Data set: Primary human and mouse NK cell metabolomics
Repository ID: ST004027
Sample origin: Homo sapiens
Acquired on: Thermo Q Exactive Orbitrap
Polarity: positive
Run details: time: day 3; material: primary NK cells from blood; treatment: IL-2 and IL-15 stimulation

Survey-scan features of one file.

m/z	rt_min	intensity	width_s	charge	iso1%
256.263	12.86	3.8e3	31	-	-
145.133	12.86	3.7e3	24	-	-
142.948	12.92	2.7e4	154	-	-
152.057	12.92	1.1e4	147	-	-
163.079	12.92	1.1e4	134	-	-
212.708	12.92	1.0e4	107	-	-
178.962	12.92	8.6e3	137	-	-
155.982	12.92	8.1e3	127	-	-
124.076	12.92	5.9e3	167	-	-
198.112	12.92	5.7e3	150	-	-
129.102	12.92	4.8e3	24	-	-
185.117	12.92	4.7e3	143	-	-
170.081	12.92	4.3e3	130	-	-
124.112	12.92	4.2e3	157	-	-
203.006	12.99	9.9e3	114	-	-
86.097	12.99	9.2e3	180	-	-
173.132	12.99	8.7e3	144	-	-
710.362	12.99	7.9e3	28	-	-
135.117	12.99	6.6e3	174	-	-
197.008	12.99	6.3e3	113	-	-
178.956	12.99	5.9e3	127	-	-
195.974	12.99	5.4e3	117	-	-
150.077	12.99	5.1e3	167	-	-
115.039	12.99	4.6e3	100	-	-
149.132	12.99	4.0e3	21	-	-
126.091	13.04	9.4e3	180	-	-
141.113	13.04	7.4e3	174	-	-
181.031	13.04	7.2e3	127	-	-
159.113	13.04	7.0e3	170	-	-
128.082	13.04	5.5e3	160	-	-
98.097	13.04	4.9e3	107	-	-
124.004	13.04	4.2e3	73	-	-
212.086	13.10	3.9e4	103	-	-
212.206	13.10	3.7e4	147	-	-
428.035	13.10	1.3e4	14	-	-
148.097	13.10	4.0e3	28	-	-
138.066	13.10	4.0e3	24	-	-
105.070	13.10	4.0e3	28	-	-
156.138	13.16	3.9e3	120	-	-
299.993	13.16	3.5e3	21	-	-
275.090	13.21	1.0e4	130	-	-
135.080	13.21	4.7e3	124	-	-
270.148	13.27	9.9e3	24	-	-
112.116	13.27	6.6e3	45	-	-
242.907	13.27	5.2e3	66	-	-
212.127	13.33	5.4e3	35	-	-
381.296	13.38	1.3e4	167	-	-
220.887	13.38	4.8e3	124	-	-
215.076	13.38	4.8e3	124	-	-
142.938	13.44	4.3e3	66	-	-
137.025	13.44	3.8e3	59	-	-
198.949	13.44	3.7e3	31	-	-
233.124	13.50	7.4e3	38	-	-
240.142	13.56	1.1e4	177	-	-
233.967	13.56	8.3e3	127	-	-
712.361	13.56	5.0e3	45	-	-
234.089	13.56	4.0e3	59	-	-
89.071	13.56	4.0e3	31	-	-
194.098	13.56	4.0e3	86	-	-
116.962	13.62	9.1e3	173	-	-
163.033	13.62	7.0e3	79	-	-
141.066	13.62	5.8e3	153	-	-
112.109	13.62	5.8e3	134	-	-
135.076	13.62	4.8e3	147	-	-
251.160	13.62	4.8e3	137	-	-
314.048	13.62	4.7e3	107	-	-
153.066	13.62	4.4e3	31	-	-
238.179	13.62	3.9e3	48	-	-
274.056	13.68	1.5e4	137	-	-
179.990	13.68	1.3e4	130	-	-
274.943	13.68	1.2e4	127	-	-
94.065	13.68	8.3e3	170	-	-
132.065	13.68	7.4e3	177	-	-
710.219	13.68	6.8e3	52	-	-
190.050	13.68	6.7e3	170	-	-
155.070	13.68	6.4e3	163	-	-
112.116	13.68	6.4e3	58	-	-
203.113	13.68	5.8e3	17	-	-
133.101	13.68	5.5e3	167	-	-
156.981	13.68	4.8e3	114	-	-
188.092	13.68	4.7e3	82	-	-
338.362	13.68	4.2e3	62	-	-
193.002	13.68	4.2e3	66	-	-
250.177	13.68	4.1e3	14	-	-
340.028	13.68	3.9e3	103	-	-
356.005	13.68	3.3e3	24	-	-
100.025	13.74	2.8e4	211	-	-
154.948	13.74	1.2e4	137	-	-
353.265	13.74	1.2e4	163	-	-
168.096	13.74	8.0e3	167	-	-
359.314	13.74	4.9e3	154	-	-
358.879	13.74	4.5e3	35	-	-
156.110	13.74	4.5e3	83	-	-
99.081	13.74	4.1e3	35	-	-
242.158	13.74	4.1e3	130	-	-
256.983	13.74	3.2e3	34	-	-
117.960	13.79	5.7e3	88	-	-
197.017	13.79	5.3e3	117	-	-
391.283	13.79	3.9e3	119	-	-
80.980	13.79	3.8e3	21	-	-
331.283	13.79	3.5e3	59	-	-
202.918	13.85	5.1e3	89	-	-
139.086	13.85	4.5e3	71	-	-
290.268	13.85	4.0e3	28	-	-
169.133	13.85	3.6e3	41	-	-
194.940	13.85	3.5e3	14	-	-
187.096	13.85	3.4e3	28	-	-
222.920	13.91	1.1e4	141	-	-
257.932	13.91	1.0e4	17	-	-
262.888	13.91	6.2e3	17	-	-
196.080	13.91	5.2e3	140	-	-
183.138	13.91	4.9e3	160	-	-
218.955	13.91	4.7e3	72	-	-
393.285	13.91	4.3e3	31	-	-
179.996	13.91	3.8e3	65	-	-
314.178	13.91	3.8e3	28	-	-
185.092	13.91	3.0e3	45	-	-
143.039	13.96	3.1e4	194	-	-
196.967	13.96	5.8e3	127	-	-
327.007	13.96	5.0e3	95	-	-
200.128	13.96	3.7e3	76	-	-
203.052	14.02	3.0e4	191	-	-
96.958	14.02	1.6e4	144	-	-
212.111	14.02	1.1e4	105	-	-
170.117	14.02	1.1e4	180	-	-
200.938	14.02	6.8e3	144	-	-
246.133	14.02	4.6e3	62	-	-
262.143	14.02	4.0e3	62	-	-
213.111	14.02	4.0e3	31	-	-
244.133	14.02	4.0e3	37	-	-
169.097	14.02	3.3e3	24	-	-
178.992	14.02	3.2e3	24	-	-
220.919	14.08	1.8e4	134	-	-
209.068	14.08	9.7e3	110	-	-
212.078	14.08	8.7e3	65	-	-
445.163	14.08	8.4e3	167	-	-
198.001	14.08	7.6e3	124	-	-
176.092	14.08	6.4e3	170	-	-
129.091	14.08	6.3e3	167	-	-
212.127	14.08	6.1e3	51	-	-
203.956	14.08	5.9e3	140	-	-
256.933	14.08	5.0e3	124	-	-
177.127	14.08	4.4e3	65	-	-
149.132	14.08	4.3e3	86	-	-
370.233	14.08	3.7e3	34	-	-
218.138	14.08	3.6e3	34	-	-
240.170	14.08	3.6e3	27	-	-
280.096	14.13	7.4e3	177	-	-
236.897	14.13	5.0e3	96	-	-
712.217	14.13	4.9e3	59	-	-
142.938	14.13	4.2e3	37	-	-
352.921	14.13	4.2e3	79	-	-
354.210	14.13	4.0e3	58	-	-
351.937	14.13	3.2e3	34	-	-
81.070	14.19	7.9e3	177	-	-
137.025	14.19	3.8e3	41	-	-
296.925	14.25	1.3e4	103	-	-
121.973	14.25	3.9e3	48	-	-
120.024	14.30	1.8e4	177	-	-
137.984	14.30	9.9e3	144	-	-
153.091	14.30	8.3e3	170	-	-
174.001	14.30	5.8e3	124	-	-
215.102	14.30	5.6e3	167	-	-
99.044	14.30	4.5e3	139	-	-
297.959	14.30	4.0e3	27	-	-
136.950	14.36	1.7e4	137	-	-
212.114	14.36	7.1e3	37	-	-
93.070	14.36	4.3e3	123	-	-
193.094	14.42	3.8e4	130	-	-
120.972	14.42	2.7e4	150	-	-
213.123	14.42	5.7e3	157	-	-
115.954	14.42	5.3e3	96	-	-
156.990	14.42	5.2e3	117	-	-
380.020	14.42	4.7e3	61	-	-
152.070	14.42	4.4e3	37	-	-
194.940	14.42	4.3e3	20	-	-
240.122	14.42	3.4e3	34	-	-
136.112	14.42	3.3e3	27	-	-
374.902	14.47	9.2e3	131	-	-
153.127	14.47	7.0e3	180	-	-
157.988	14.47	6.6e3	120	-	-
218.895	14.47	4.5e3	47	-	-
242.879	14.47	4.4e3	37	-	-
213.111	14.47	3.9e3	17	-	-
218.110	14.47	3.5e3	20	-	-
115.964	14.53	1.2e4	184	-	-
260.911	14.53	1.0e4	141	-	-
244.902	14.53	7.7e3	147	-	-
82.538	14.53	6.3e3	170	-	-
199.144	14.53	3.9e3	33	-	-
227.211	14.53	3.1e3	31	-	-
164.920	14.59	1.3e4	157	-	-
284.926	14.59	7.3e3	92	-	-
198.962	14.59	6.4e3	64	-	-
266.914	14.59	5.3e3	134	-	-
326.882	14.59	5.0e3	82	-	-
234.089	14.59	4.5e3	24	-	-
105.070	14.59	4.3e3	61	-	-
164.930	14.64	3.6e4	170	-	-
162.929	14.64	2.8e4	157	-	-
